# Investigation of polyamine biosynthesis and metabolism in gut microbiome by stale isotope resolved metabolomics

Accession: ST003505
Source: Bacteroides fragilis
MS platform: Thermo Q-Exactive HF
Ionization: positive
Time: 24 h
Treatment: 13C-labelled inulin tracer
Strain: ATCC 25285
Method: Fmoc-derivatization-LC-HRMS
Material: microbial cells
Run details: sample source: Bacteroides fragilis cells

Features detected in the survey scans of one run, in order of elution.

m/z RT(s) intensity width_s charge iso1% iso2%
286.293 466 3.1e6 11 1 23 -
182.055 466 3.1e6 5 - - -
286.289 466 2.6e6 10 - - -
303.101 466 2.6e6 5 2 28 -
367.123 466 2.1e6 7 1 26 -
368.081 466 1.6e6 6 - - -
332.105 466 1.6e6 7 2 47 -
192.138 466 1.2e6 10 - - -
591.207 466 1.1e6 7 - - -
372.102 466 1.1e6 10 - - -
286.304 466 8.1e5 9 - - -
411.191 466 5.3e6 14 1 32 15
106.050 466 4.4e6 9 - - -
268.264 466 3.7e6 12 1 18 12
306.110 466 3.4e6 7 1 25 -
240.138 466 3.3e6 10 - - -
385.149 466 1.6e6 6 1 22 -
304.874 466 1.2e6 6 - - -
202.568 466 8.9e5 4 - - -
174.066 466 7.9e5 5 - - -
190.041 466 7.8e5 6 - - -
345.592 467 1.3e6 15 - - -
286.298 467 1.2e6 10 - - -
571.401 467 1.1e6 7 - - -
226.062 468 1.2e6 8 - - -
310.091 468 1.0e6 5 - - -
397.107 468 9.5e5 6 - - -
396.164 469 3.1e6 10 - - -
116.034 469 2.1e6 3 - - -
680.426 469 1.5e6 7 1 44 -
605.186 469 1.4e6 6 - - -
455.113 469 1.0e6 4 - - -
209.557 469 7.6e5 12 - - -
622.421 469 5.2e6 7 1 49 -
358.087 469 3.4e6 11 1 19 -
186.541 469 2.1e6 4 - - -
368.197 469 2.0e6 10 - - -
386.081 469 1.9e6 13 - - -
624.430 469 1.7e6 7 1 38 -
320.089 469 1.5e6 10 - - -
501.169 469 1.3e6 10 1 31 -
633.154 469 1.1e6 10 - - -
382.106 469 8.3e5 15 - - -
583.374 470 1.7e6 7 1 48 23
516.647 470 1.4e6 6 2 74 -
487.644 470 8.5e5 4 2 63 -
198.049 471 6.5e6 18 2 24 -
189.044 471 3.6e6 11 2 27 -
691.159 471 1.3e6 12 1 62 -
208.568 471 1.1e6 8 - - -
543.662 471 1.1e6 9 2 64 -
441.373 471 8.3e5 21 - - -
572.163 471 8.0e5 6 2 59 -
345.604 471 8.0e5 13 - - -
179.253 471 8.0e5 5 - - -
78.019 471 6.2e6 3 - - -
228.196 471 5.7e6 13 1 18 -
383.160 471 5.6e6 10 1 22 -
381.103 471 3.4e6 12 - - -
159.104 471 2.3e6 4 - - -
619.165 471 1.9e6 9 1 46 -
677.172 471 1.5e6 10 - - -
423.362 471 8.1e5 24 - - -
215.103 471 7.9e5 16 - - -
469.092 472 4.3e6 16 - - -
339.171 472 2.3e6 13 1 24 -
495.135 472 2.0e6 10 2 46 -
411.086 472 1.9e6 7 - - -
672.186 472 1.6e6 6 2 72 -
417.142 472 1.3e6 5 1 28 -
682.479 472 1.3e6 11 - - -
514.158 472 1.1e6 4 2 64 -
317.081 472 1.0e6 13 - - -
465.631 472 9.8e5 6 2 60 -
643.183 472 9.7e5 8 2 75 -
473.114 472 9.4e5 6 - - -
173.092 472 8.8e5 10 - - -
401.048 472 8.8e5 8 - - -
440.218 472 8.2e5 7 - - -
116.034 472 8.0e6 4 - - -
298.107 472 2.4e6 9 1 24 -
524.239 472 2.1e6 13 - - -
685.406 472 1.6e6 9 1 55 28
375.111 472 1.3e6 6 - - -
595.208 472 8.9e5 7 - - -
602.261 472 8.3e5 9 - - -
513.109 472 8.2e5 4 - - -
136.062 472 7.7e5 14 - - -
593.297 473 2.3e6 17 1 50 -
543.160 473 2.0e6 8 - - -
450.229 473 1.9e6 14 - - -
455.102 473 1.8e6 15 - - -
190.002 473 1.6e6 17 - - -
179.222 473 1.1e6 12 - - -
640.459 474 5.7e6 9 1 42 -
159.077 474 4.3e6 9 1 9 -
304.871 474 2.4e6 8 - - -
315.134 474 1.1e6 10 - - -
178.920 474 1.1e6 7 - - -
199.123 474 9.9e5 12 - - -
